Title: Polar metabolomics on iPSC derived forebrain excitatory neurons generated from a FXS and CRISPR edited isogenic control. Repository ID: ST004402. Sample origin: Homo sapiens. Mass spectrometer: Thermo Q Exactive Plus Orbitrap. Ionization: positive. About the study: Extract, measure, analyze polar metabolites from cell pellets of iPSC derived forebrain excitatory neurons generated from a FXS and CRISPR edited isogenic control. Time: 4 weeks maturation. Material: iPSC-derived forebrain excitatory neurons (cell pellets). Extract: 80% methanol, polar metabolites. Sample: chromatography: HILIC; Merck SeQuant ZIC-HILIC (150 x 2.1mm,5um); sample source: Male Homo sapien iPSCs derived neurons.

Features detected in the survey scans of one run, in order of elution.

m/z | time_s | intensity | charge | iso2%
206.058 | 145 | 2.4e5 | - | -
462.212 | 145 | 1.6e5 | - | -
104.104 | 145 | 9.8e4 | - | -
236.128 | 145 | 8.4e4 | - | -
181.086 | 145 | 7.9e4 | - | -
206.154 | 145 | 6.9e4 | - | -
327.201 | 146 | 2.8e5 | - | -
338.146 | 146 | 2.3e5 | - | -
182.139 | 146 | 1.9e5 | - | -
221.170 | 146 | 1.7e5 | - | -
611.190 | 146 | 1.3e5 | - | -
349.183 | 146 | 9.7e4 | - | -
212.128 | 146 | 9.7e4 | - | -
256.154 | 146 | 6.0e4 | - | -
269.211 | 146 | 5.6e4 | - | -
232.154 | 146 | 5.6e4 | - | -
212.164 | 148 | 4.4e5 | - | -
266.161 | 148 | 2.8e5 | - | -
219.057 | 148 | 2.4e5 | - | -
230.175 | 148 | 1.3e5 | - | -
313.176 | 148 | 1.1e5 | - | -
400.244 | 148 | 9.9e4 | - | -
352.115 | 148 | 9.8e4 | - | -
254.139 | 148 | 6.9e4 | - | -
202.086 | 148 | 6.8e4 | - | -
158.118 | 149 | 2.6e5 | - | -
198.113 | 149 | 1.7e5 | - | -
305.157 | 149 | 1.6e5 | - | -
196.097 | 149 | 1.6e5 | - | -
365.207 | 149 | 1.4e5 | - | -
142.086 | 149 | 1.2e5 | - | -
275.139 | 149 | 9.9e4 | - | -
215.978 | 149 | 9.6e4 | - | -
152.107 | 149 | 8.4e4 | - | -
257.149 | 149 | 7.7e4 | - | -
137.059 | 149 | 7.4e4 | - | -
202.144 | 149 | 7.0e4 | - | -
240.123 | 149 | 6.4e4 | - | -
83.050 | 149 | 6.2e4 | - | -
200.128 | 149 | 5.8e4 | - | -
280.154 | 151 | 4.7e5 | - | -
558.248 | 151 | 4.0e5 | 1 | -
261.131 | 151 | 3.7e5 | - | -
198.149 | 151 | 2.8e5 | - | -
256.175 | 151 | 2.3e5 | - | -
526.222 | 151 | 2.1e5 | - | -
285.133 | 151 | 1.9e5 | - | -
118.032 | 151 | 1.9e5 | - | -
137.046 | 151 | 1.8e5 | - | -
218.139 | 151 | 1.6e5 | - | -
201.112 | 151 | 1.3e5 | - | -
147.047 | 151 | 1.3e5 | - | -
199.097 | 151 | 1.3e5 | - | -
140.107 | 151 | 1.1e5 | - | -
228.123 | 151 | 1.1e5 | - | -
129.055 | 151 | 1.0e5 | - | -
274.092 | 151 | 9.7e4 | - | -
144.048 | 151 | 8.1e4 | - | -
216.123 | 151 | 6.7e4 | - | -
258.170 | 151 | 6.5e4 | - | -
307.115 | 152 | 4.8e5 | 1 | -
330.191 | 152 | 2.7e5 | - | -
488.154 | 152 | 2.6e5 | - | -
165.076 | 152 | 2.2e5 | - | -
246.124 | 152 | 1.0e5 | - | -
657.234 | 152 | 1.0e5 | - | -
230.139 | 152 | 7.9e4 | - | -
214.144 | 152 | 6.5e4 | - | -
259.190 | 152 | 5.9e4 | - | -
147.080 | 152 | 5.1e4 | - | -
185.201 | 154 | 9.0e4 | - | -
222.112 | 154 | 8.2e4 | - | -
182.190 | 154 | 7.7e4 | - | -
254.175 | 154 | 5.2e4 | - | -
252.159 | 154 | 4.3e4 | - | -
323.110 | 155 | 1.2e5 | - | -
358.207 | 155 | 8.6e4 | - | -
223.118 | 155 | 8.4e4 | - | -
212.149 | 155 | 7.8e4 | - | -
212.085 | 155 | 7.3e4 | - | -
226.107 | 155 | 6.8e4 | - | -
368.425 | 155 | 5.1e4 | - | -
301.128 | 155 | 4.3e4 | - | -
185.128 | 157 | 5.5e4 | - | -
212.087 | 157 | 5.5e4 | - | -
217.104 | 158 | 5.0e5 | 1 | -
267.145 | 158 | 9.7e4 | - | -
115.089 | 158 | 6.6e4 | - | -
155.118 | 159 | 1.5e5 | - | -
360.362 | 159 | 1.1e5 | - | -
96.081 | 159 | 1.1e5 | - | -
400.074 | 159 | 7.9e4 | - | -
184.133 | 159 | 6.0e4 | - | -
160.133 | 159 | 5.9e4 | - | -
422.083 | 161 | 4.8e5 | 1 | -
160.076 | 161 | 1.4e5 | - | -
227.175 | 161 | 1.0e5 | - | -
264.196 | 161 | 3.6e4 | - | -
72.081 | 162 | 4.3e5 | - | -
198.053 | 162 | 1.8e5 | - | -
136.022 | 162 | 1.6e5 | - | -
222.052 | 162 | 1.3e5 | - | -
200.145 | 162 | 7.7e4 | - | -
328.284 | 162 | 7.4e4 | - | -
72.045 | 162 | 5.9e4 | - | -
195.113 | 162 | 4.4e4 | - | -
821.177 | 162 | 4.2e4 | - | -
430.389 | 164 | 8.5e4 | - | -
122.060 | 164 | 7.6e4 | - | -
157.134 | 164 | 7.4e4 | - | -
133.076 | 164 | 7.2e4 | - | -
162.112 | 164 | 5.8e4 | - | -
101.060 | 164 | 5.0e4 | - | -
200.128 | 164 | 4.6e4 | - | -
205.108 | 164 | 4.0e4 | - | -
158.154 | 165 | 2.7e5 | - | -
119.086 | 165 | 1.2e5 | - | -
228.086 | 165 | 8.0e4 | - | -
228.159 | 165 | 6.1e4 | - | -
167.154 | 165 | 5.7e4 | - | -
122.081 | 165 | 5.2e4 | - | -
160.097 | 165 | 4.6e4 | - | -
207.107 | 167 | 4.5e5 | - | -
192.138 | 167 | 2.2e5 | - | -
71.074 | 167 | 1.5e5 | - | -
633.171 | 167 | 7.2e4 | - | -
118.082 | 167 | 6.4e4 | - | -
769.556 | 167 | 4.1e4 | - | -
207.101 | 168 | 9.4e4 | - | -
170.165 | 168 | 8.6e4 | - | -
118.091 | 168 | 7.8e4 | - | -
165.102 | 168 | 6.4e4 | - | -
204.124 | 168 | 6.2e4 | - | -
189.113 | 168 | 4.2e4 | - | -
212.176 | 168 | 4.2e4 | - | -
200.201 | 170 | 8.0e4 | - | -
257.149 | 170 | 5.5e4 | - | -
187.116 | 170 | 4.3e4 | - | -
242.284 | 171 | 2.5e5 | 1 | -
131.118 | 172 | 5.2e5 | - | -
143.082 | 172 | 2.7e5 | - | -
138.091 | 172 | 1.2e5 | - | -
118.082 | 172 | 7.1e4 | - | -
268.104 | 172 | 5.0e4 | - | -
298.274 | 172 | 4.9e4 | - | -
330.059 | 172 | 4.1e4 | - | -
752.557 | 172 | 3.8e4 | - | -
186.112 | 174 | 4.2e5 | - | -
238.144 | 174 | 4.9e4 | - | -
193.122 | 174 | 4.5e4 | - | -
208.181 | 174 | 4.4e4 | - | -
182.081 | 174 | 3.9e4 | - | -
227.103 | 174 | 3.3e4 | - | -
72.081 | 175 | 4.2e5 | - | -
173.078 | 175 | 2.3e5 | - | -
110.060 | 175 | 1.1e5 | - | -
208.097 | 175 | 7.2e4 | - | -
82.066 | 175 | 4.1e4 | - | -
360.128 | 177 | 1.0e5 | - | -
106.065 | 177 | 9.2e4 | - | -
402.358 | 177 | 8.5e4 | - | -
254.175 | 177 | 4.4e4 | - | -
132.121 | 177 | 4.0e4 | - | -
270.243 | 177 | 3.9e4 | - | -
199.097 | 178 | 7.4e4 | - | -
137.059 | 178 | 6.5e4 | - | -
206.139 | 180 | 1.8e5 | - | -
119.061 | 180 | 7.4e4 | - | -
236.164 | 180 | 6.3e4 | - | -
72.045 | 180 | 4.9e4 | - | -
314.180 | 180 | 4.7e4 | - | -
296.044 | 180 | 4.7e4 | - | -
297.242 | 180 | 4.5e4 | - | -
663.454 | 180 | 4.1e4 | - | -
312.253 | 180 | 3.7e4 | - | -
111.067 | 180 | 3.7e4 | - | -
85.040 | 180 | 3.4e4 | - | -
196.108 | 180 | 3.0e4 | - | -
444.065 | 181 | 1.2e5 | - | -
126.078 | 181 | 1.0e5 | - | -
181.108 | 181 | 8.1e4 | - | -
212.104 | 181 | 6.9e4 | - | -
295.227 | 181 | 4.1e4 | - | -
163.133 | 181 | 4.0e4 | - | -
181.097 | 181 | 3.9e4 | - | -
229.154 | 181 | 3.8e4 | - | -
87.094 | 181 | 3.4e4 | - | -
225.111 | 183 | 1.7e5 | - | -
221.017 | 184 | 4.8e4 | - | -
298.097 | 185 | 1.2e5 | - | -
96.045 | 187 | 9.6e4 | - | -
843.159 | 187 | 8.4e4 | - | -
100.040 | 187 | 4.5e4 | - | -
163.075 | 187 | 4.4e4 | - | -
104.112 | 187 | 4.3e4 | - | -
106.112 | 187 | 3.9e4 | - | -
196.097 | 187 | 3.4e4 | - | -
206.025 | 188 | 2.7e5 | - | -
241.986 | 188 | 4.1e4 | - | -
304.300 | 190 | 3.4e5 | 1 | -
